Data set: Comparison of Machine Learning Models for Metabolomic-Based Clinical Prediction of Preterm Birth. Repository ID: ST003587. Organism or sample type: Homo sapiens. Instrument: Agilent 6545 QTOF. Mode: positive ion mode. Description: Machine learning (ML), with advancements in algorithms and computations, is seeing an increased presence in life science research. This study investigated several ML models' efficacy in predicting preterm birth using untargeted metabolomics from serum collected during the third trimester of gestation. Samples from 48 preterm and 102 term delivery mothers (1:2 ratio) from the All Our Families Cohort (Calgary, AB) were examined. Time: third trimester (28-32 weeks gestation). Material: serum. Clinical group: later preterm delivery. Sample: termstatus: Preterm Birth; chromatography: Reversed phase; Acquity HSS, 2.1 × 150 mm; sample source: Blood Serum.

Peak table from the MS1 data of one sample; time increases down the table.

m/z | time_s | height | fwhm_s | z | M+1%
177.089 | 305 | 1.9e3 | 4 | - | -
685.324 | 305 | 7.6e2 | 3 | - | -
279.084 | 306 | 1.1e3 | 4 | - | -
317.157 | 306 | 9.1e2 | 3 | - | -
145.070 | 306 | 2.3e3 | 5 | - | -
983.080 | 306 | 1.2e3 | 14 | - | -
124.557 | 306 | 7.4e2 | 8 | - | -
879.522 | 306 | 6.1e2 | 16 | - | -
335.137 | 306 | 3.8e3 | 5 | 1 | 13
715.370 | 306 | 2.5e3 | 3 | 1 | 31
366.702 | 306 | 2.3e3 | 3 | 2 | 33
362.221 | 306 | 9.2e2 | 2 | 2 | 36
358.189 | 306 | 8.7e2 | 4 | - | -
710.415 | 306 | 7.3e2 | 3 | - | -
199.131 | 306 | 6.0e2 | 4 | - | -
189.089 | 307 | 2.2e3 | 3 | - | -
379.248 | 307 | 1.4e3 | 3 | 2 | 39
381.195 | 307 | 1.0e3 | 3 | 2 | 40
415.189 | 307 | 9.8e2 | 3 | 2 | 36
740.462 | 307 | 2.9e3 | 3 | 1 | 29
370.735 | 307 | 1.4e3 | 4 | 2 | 46
287.146 | 307 | 1.2e3 | 21 | - | -
239.090 | 307 | 4.7e3 | 5 | 1 | 10
213.146 | 307 | 2.4e3 | 3 | - | -
253.141 | 307 | 1.6e3 | 19 | - | -
125.096 | 308 | 1.2e3 | 4 | - | -
232.986 | 308 | 5.8e2 | 8 | - | -
983.583 | 308 | 1.5e3 | 13 | - | -
934.553 | 308 | 5.9e2 | 14 | 2 | 87
300.217 | 309 | 1.1e3 | 3 | - | -
483.293 | 309 | 8.7e2 | 4 | 1 | 26
109.101 | 310 | 1.3e3 | 5 | - | -
681.359 | 310 | 8.4e2 | 5 | 2 | 51
247.094 | 310 | 2.4e3 | 3 | - | -
251.088 | 310 | 1.9e3 | 3 | - | -
157.134 | 310 | 1.5e3 | 3 | - | -
211.132 | 310 | 9.3e2 | 10 | - | -
990.588 | 310 | 7.0e2 | 17 | - | -
269.099 | 310 | 2.2e3 | 3 | - | -
376.170 | 310 | 7.3e2 | 4 | - | -
671.677 | 311 | 6.2e2 | 4 | 3 | 124
583.328 | 311 | 1.8e3 | 3 | 1 | 22
256.165 | 311 | 7.8e2 | 3 | - | -
391.193 | 311 | 3.8e3 | 3 | 2 | 28
388.716 | 311 | 1.6e3 | 3 | 2 | 44
784.487 | 311 | 1.2e3 | 3 | 1 | 33
759.396 | 311 | 9.4e2 | 3 | 1 | 27
131.085 | 311 | 6.8e2 | 3 | - | -
380.202 | 311 | 5.9e2 | 3 | - | -
395.225 | 312 | 3.1e3 | 3 | 2 | 41
401.261 | 312 | 1.1e3 | 3 | 2 | 33
150.091 | 312 | 1.0e3 | 5 | - | -
403.208 | 312 | 7.4e2 | 3 | - | -
240.121 | 312 | 7.1e2 | 3 | - | -
249.109 | 312 | 2.2e3 | 8 | 1 | 17
164.105 | 312 | 1.3e3 | 3 | - | -
392.748 | 312 | 8.3e2 | 3 | 2 | 41
553.318 | 312 | 6.5e2 | 7 | - | -
405.209 | 312 | 1.2e3 | 7 | - | -
107.513 | 313 | 6.8e2 | 5 | - | -
190.081 | 313 | 3.7e3 | 3 | 1 | 11
210.066 | 313 | 3.7e3 | 3 | 1 | 12
147.103 | 313 | 8.6e2 | 3 | - | -
135.044 | 313 | 1.2e3 | 4 | - | -
211.101 | 313 | 5.9e2 | 2 | - | -
263.125 | 314 | 1.9e3 | 4 | 1 | 16
430.300 | 314 | 8.2e2 | 8 | - | -
167.107 | 314 | 8.0e2 | 5 | - | -
249.133 | 314 | 6.9e2 | 3 | - | -
194.117 | 314 | 2.6e3 | 3 | - | -
217.107 | 315 | 1.1e3 | 4 | - | -
317.193 | 315 | 3.0e3 | 9 | - | -
209.115 | 315 | 2.2e3 | 12 | - | -
316.172 | 315 | 1.2e3 | 4 | - | -
717.758 | 315 | 1.1e3 | 4 | 2 | 74
299.182 | 315 | 8.1e2 | 7 | - | -
135.080 | 315 | 7.3e2 | 5 | - | -
207.159 | 316 | 2.5e3 | 11 | - | -
291.112 | 316 | 2.3e3 | 9 | 1 | 17
709.775 | 316 | 1.5e3 | 4 | 2 | 66
243.120 | 316 | 1.1e3 | 7 | - | -
720.766 | 316 | 1.0e3 | 4 | 2 | 79
123.057 | 316 | 9.6e2 | 9 | - | -
283.115 | 316 | 2.4e3 | 4 | - | -
413.206 | 316 | 1.7e3 | 3 | 2 | 40
698.784 | 316 | 1.5e3 | 3 | 2 | 56
191.068 | 316 | 6.6e2 | 4 | - | -
425.752 | 316 | 4.1e3 | 3 | 2 | 38
833.470 | 316 | 1.6e3 | 3 | 1 | 37
417.239 | 316 | 1.6e3 | 4 | 2 | 35
284.185 | 316 | 7.1e2 | 3 | - | -
423.274 | 316 | 6.0e2 | 3 | - | -
410.728 | 317 | 8.8e2 | 3 | 2 | 39
222.110 | 317 | 7.3e2 | 4 | - | -
297.130 | 317 | 2.2e3 | 5 | 1 | 14
386.240 | 317 | 1.3e3 | 4 | - | -
209.079 | 317 | 7.4e2 | 6 | - | -
497.309 | 317 | 7.7e2 | 7 | 1 | 42
206.116 | 318 | 1.3e3 | 4 | - | -
139.112 | 318 | 7.5e2 | 4 | - | -
231.158 | 318 | 3.9e3 | 3 | 1 | 10
253.104 | 318 | 2.5e3 | 7 | - | -
144.062 | 318 | 8.7e2 | 3 | - | -
295.151 | 318 | 4.0e3 | 11 | 1 | 14
208.131 | 318 | 2.5e3 | 5 | 1 | 17
186.149 | 318 | 8.3e2 | 7 | - | -
343.172 | 319 | 3.9e3 | 5 | 1 | 12
329.156 | 319 | 9.1e2 | 7 | - | -
239.127 | 319 | 2.4e3 | 4 | 1 | 15
474.325 | 320 | 6.8e2 | 7 | - | -
288.126 | 320 | 6.7e2 | 4 | - | -
331.172 | 320 | 6.3e2 | 13 | - | -
877.497 | 320 | 6.2e2 | 3 | - | -
450.243 | 320 | 4.1e3 | 3 | 2 | 37
479.282 | 320 | 3.8e3 | 7 | 1 | 19
223.094 | 320 | 3.2e3 | 11 | 1 | 12
447.765 | 320 | 1.9e3 | 3 | 2 | 39
439.252 | 320 | 8.6e2 | 4 | 2 | 39
327.177 | 320 | 8.1e2 | 9 | - | -
231.023 | 321 | 4.1e3 | 3 | - | -
267.157 | 321 | 2.2e3 | 4 | 1 | 12
449.235 | 321 | 9.5e2 | 8 | - | -
435.219 | 321 | 9.0e2 | 3 | - | -
197.079 | 321 | 1.6e3 | 4 | - | -
265.104 | 321 | 9.7e2 | 5 | - | -
221.115 | 321 | 4.2e3 | 4 | 1 | 9
321.130 | 321 | 1.0e3 | 12 | - | -
362.222 | 321 | 1.0e3 | 9 | - | -
200.128 | 321 | 6.6e2 | 4 | - | -
245.114 | 322 | 7.6e2 | 4 | - | -
325.125 | 322 | 1.3e3 | 4 | - | -
249.109 | 322 | 2.4e3 | 5 | - | -
293.136 | 322 | 1.8e3 | 9 | 1 | 18
719.444 | 322 | 5.8e2 | 3 | 1 | 47
141.091 | 323 | 6.0e2 | 4 | - | -
208.065 | 323 | 7.8e2 | 8 | - | -
163.073 | 323 | 6.6e2 | 4 | - | -
209.049 | 323 | 2.6e3 | 9 | - | -
125.541 | 323 | 2.5e3 | 12 | - | -
385.159 | 323 | 1.2e3 | 6 | - | -
250.075 | 323 | 7.5e2 | 9 | - | -
190.076 | 323 | 7.4e2 | 8 | - | -
167.038 | 324 | 8.6e2 | 9 | - | -
469.778 | 324 | 8.3e2 | 3 | 2 | 61
207.099 | 324 | 3.5e3 | 4 | 1 | 11
472.256 | 324 | 1.7e3 | 3 | 2 | 51
112.084 | 324 | 1.4e3 | 9 | - | -
277.141 | 324 | 1.2e3 | 3 | - | -
311.146 | 324 | 1.2e3 | 6 | - | -
197.118 | 325 | 2.0e3 | 4 | - | -
272.185 | 325 | 1.2e3 | 4 | - | -
266.047 | 325 | 9.0e2 | 9 | - | -
153.091 | 325 | 2.9e3 | 11 | - | -
638.723 | 326 | 2.4e3 | 3 | 2 | 69
619.750 | 326 | 2.2e3 | 3 | 2 | 65
213.121 | 326 | 1.7e3 | 3 | - | -
179.106 | 326 | 7.2e2 | 6 | - | -
630.741 | 326 | 9.5e2 | 4 | 2 | 61
286.201 | 326 | 8.4e2 | 3 | - | -
523.307 | 327 | 2.3e3 | 7 | 1 | 24
183.101 | 327 | 1.5e3 | 4 | - | -
247.088 | 327 | 1.6e3 | 2 | - | -
145.017 | 327 | 6.1e2 | 3 | - | -
221.079 | 328 | 2.6e3 | 4 | - | -
425.300 | 328 | 2.2e3 | 3 | 1 | 27
373.183 | 328 | 1.3e3 | 3 | - | -
494.268 | 328 | 1.1e3 | 3 | - | -
107.070 | 328 | 1.1e3 | 4 | - | -
101.043 | 328 | 6.8e2 | 4 | - | -
283.115 | 328 | 1.5e3 | 5 | - | -
241.104 | 328 | 3.4e3 | 4 | 1 | 11
241.204 | 329 | 4.6e3 | 4 | 2 | 35
223.169 | 329 | 1.7e3 | 3 | - | -
213.049 | 329 | 8.9e2 | 5 | - | -
493.261 | 329 | 6.6e2 | 6 | - | -
287.146 | 329 | 3.4e3 | 3 | 1 | 11
123.081 | 329 | 3.2e3 | 4 | 1 | 13
279.120 | 330 | 1.8e3 | 9 | - | -
386.240 | 330 | 6.9e2 | 3 | - | -
343.172 | 330 | 2.1e3 | 4 | 1 | 15
125.096 | 330 | 1.4e3 | 12 | - | -
199.081 | 330 | 9.7e2 | 3 | - | -
182.190 | 330 | 8.6e2 | 4 | - | -
139.007 | 330 | 1.5e3 | 4 | - | -
268.085 | 330 | 1.1e3 | 4 | - | -
291.180 | 330 | 7.7e2 | 3 | - | -
400.290 | 330 | 7.6e2 | 9 | - | -
403.169 | 330 | 6.3e2 | 3 | - | -
165.067 | 330 | 5.9e2 | 4 | - | -
251.088 | 330 | 5.9e2 | 4 | - | -
233.076 | 331 | 3.8e3 | 3 | 1 | 11
134.547 | 331 | 3.8e3 | 4 | - | -
227.059 | 331 | 3.3e3 | 4 | - | -
171.102 | 331 | 2.7e3 | 12 | 1 | 11
208.086 | 331 | 2.4e3 | 3 | 2 | 22
415.163 | 331 | 1.8e3 | 2 | 1 | 21
253.104 | 331 | 1.8e3 | 6 | 1 | 16
281.135 | 331 | 1.3e3 | 8 | - | -
421.180 | 331 | 9.4e2 | 2 | - | -
180.033 | 331 | 7.8e2 | 4 | - | -
